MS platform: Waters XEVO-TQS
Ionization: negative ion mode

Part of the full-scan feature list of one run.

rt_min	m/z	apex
3.26	62.083	1.1e7
3.26	62.147	1.0e7
3.26	61.251	8.0e6
3.26	60.866	7.9e6
3.26	60.930	7.5e6
3.26	135.474	7.5e6
3.26	60.610	6.6e6
3.26	61.315	6.1e6
3.26	60.546	5.4e6
3.26	255.029	2.9e6
3.26	325.719	2.8e6
3.26	325.591	2.6e6
3.26	338.909	2.4e6
3.26	154.558	2.1e6
3.26	173.385	1.9e6
3.26	219.298	1.6e6
3.26	338.973	1.5e6
3.26	203.930	1.5e6
3.30	61.955	1.5e7
3.30	62.275	8.4e6
3.30	61.443	6.0e6
3.30	94.617	5.1e6
3.30	146.873	3.8e6
3.30	313.874	2.4e6
3.30	310.736	2.2e6
3.30	168.646	2.0e6
3.30	203.354	1.9e6
3.30	155.262	1.8e6
3.30	136.627	1.7e6
3.30	133.169	1.5e6
3.30	339.357	1.5e6
3.30	224.037	1.3e6
3.30	235.755	1.2e6
3.33	339.101	1.8e6
3.33	195.029	1.7e6
3.33	339.613	1.2e6
3.36	297.226	1.7e6
3.36	255.349	1.1e6
3.40	329.305	2.2e6
3.40	329.113	1.9e6
3.40	97.114	1.7e6
3.40	241.070	1.6e6
3.40	218.594	1.2e6
3.43	297.354	1.4e6
3.47	364.968	2.0e6
3.47	339.485	1.6e6
3.47	255.157	1.4e6
3.50	297.034	1.5e6
3.53	283.523	2.0e6
3.53	172.424	1.8e6
3.53	207.964	1.5e6
3.57	234.731	2.2e6
3.57	296.841	2.2e6
3.57	296.777	2.2e6
3.60	219.234	2.2e6
3.60	168.774	2.0e6
3.64	60.866	1.0e7
3.64	61.122	7.6e6
3.64	173.193	5.4e6
3.64	146.809	3.6e6
3.64	297.290	2.6e6
3.64	146.489	2.0e6
3.64	155.262	1.6e6
3.64	205.467	1.5e6
3.64	203.610	1.5e6
3.64	283.459	1.4e6
3.64	195.157	1.4e6
3.64	124.011	1.4e6
3.64	282.947	1.3e6
3.64	138.292	1.2e6
3.67	60.738	8.4e6
3.67	94.809	6.9e6
3.67	95.321	4.6e6
3.67	313.745	3.2e6
3.67	155.198	2.4e6
3.67	311.504	1.9e6
3.67	313.489	1.7e6
3.67	219.362	1.7e6
3.67	96.730	1.5e6
3.67	314.258	1.3e6
3.67	335.003	1.1e6
3.70	61.891	9.9e6
3.70	95.001	6.4e6
3.70	136.435	6.3e6
3.70	136.371	6.3e6
3.70	94.681	6.2e6
3.70	94.745	5.9e6
3.70	61.443	4.2e6
3.70	154.942	2.3e6
3.70	95.385	2.3e6
3.70	194.773	2.3e6
3.70	155.134	2.1e6
3.70	205.915	2.1e6
3.70	325.527	2.1e6
3.70	133.041	2.0e6
3.70	297.098	1.9e6
3.70	134.578	1.8e6
3.70	218.786	1.7e6
3.70	97.050	1.7e6
3.70	124.075	1.6e6
3.70	334.875	1.3e6
3.70	119.977	1.1e6
3.74	62.083	1.3e7
3.74	61.763	1.2e7
3.74	62.147	1.1e7
3.74	60.802	9.2e6
3.74	61.186	9.1e6
3.74	61.058	8.7e6
3.74	62.211	8.2e6
3.74	61.251	8.1e6
3.74	61.315	7.3e6
3.74	95.193	6.1e6
3.74	61.379	4.3e6
3.74	62.339	4.0e6
3.74	94.489	3.7e6
3.74	325.079	3.5e6
3.74	135.282	3.1e6
3.74	310.800	2.6e6
3.74	135.346	2.6e6
3.74	136.499	2.1e6
3.74	194.965	2.0e6
3.74	195.093	1.9e6
3.74	125.740	1.6e6
3.74	335.195	1.5e6
3.74	219.490	1.4e6
3.74	334.747	1.4e6
3.74	203.482	1.3e6
3.77	406.970	6.9e6
3.77	94.873	6.5e6
3.77	60.546	5.4e6
3.77	60.418	3.1e6
3.77	94.425	2.3e6
3.77	314.066	2.1e6
3.77	154.750	2.1e6
3.77	169.287	1.4e6
3.77	775.221	1.3e6
3.81	283.267	2.9e6
3.81	310.864	2.8e6
3.81	283.139	1.8e6
3.81	282.883	1.3e6
3.84	146.681	3.6e6
3.87	203.738	1.8e6
3.91	134.450	1.7e6
3.94	147.322	2.5e6
3.94	219.426	1.2e6
3.98	155.006	2.5e6
3.98	339.165	1.9e6
3.98	205.531	1.7e6
3.98	314.130	1.4e6
3.98	297.546	9.0e5
4.01	313.874	2.0e6
4.01	339.549	1.4e6
4.01	314.386	1.4e6
4.01	234.731	1.3e6
4.04	136.243	1.1e7
4.04	62.083	9.4e6
4.04	62.211	9.4e6
4.04	60.738	9.3e6
4.04	60.994	8.1e6
4.04	60.802	8.0e6
4.04	60.674	7.2e6
4.04	60.866	7.2e6
4.04	61.122	6.6e6
4.04	61.443	4.8e6
4.04	61.315	4.3e6
4.04	146.553	3.5e6
4.04	218.722	2.2e6
4.04	155.262	1.7e6
4.04	283.267	1.6e6
4.04	334.811	1.4e6
4.04	255.093	1.3e6
4.04	123.627	1.3e6
4.04	123.819	1.0e6
4.08	61.699	1.3e7
4.08	61.507	7.1e6
4.08	61.251	5.5e6
4.08	94.937	4.8e6
4.08	146.937	3.1e6
4.08	194.837	2.5e6
4.08	173.449	2.5e6
4.08	335.067	2.4e6
4.08	154.686	2.1e6
4.08	136.627	2.0e6
4.08	135.218	2.0e6
4.08	146.489	2.0e6
4.08	134.642	1.5e6
4.08	213.151	1.5e6
4.08	117.159	9.9e5
4.11	95.065	8.7e6
4.11	94.809	7.0e6
4.11	95.001	6.6e6
4.11	324.823	4.5e6
4.11	172.616	3.6e6
4.11	60.482	3.4e6
4.11	310.736	2.9e6
4.11	60.418	2.3e6
4.11	313.553	2.2e6
4.11	255.349	2.1e6
4.11	255.029	1.8e6
4.11	132.977	1.8e6
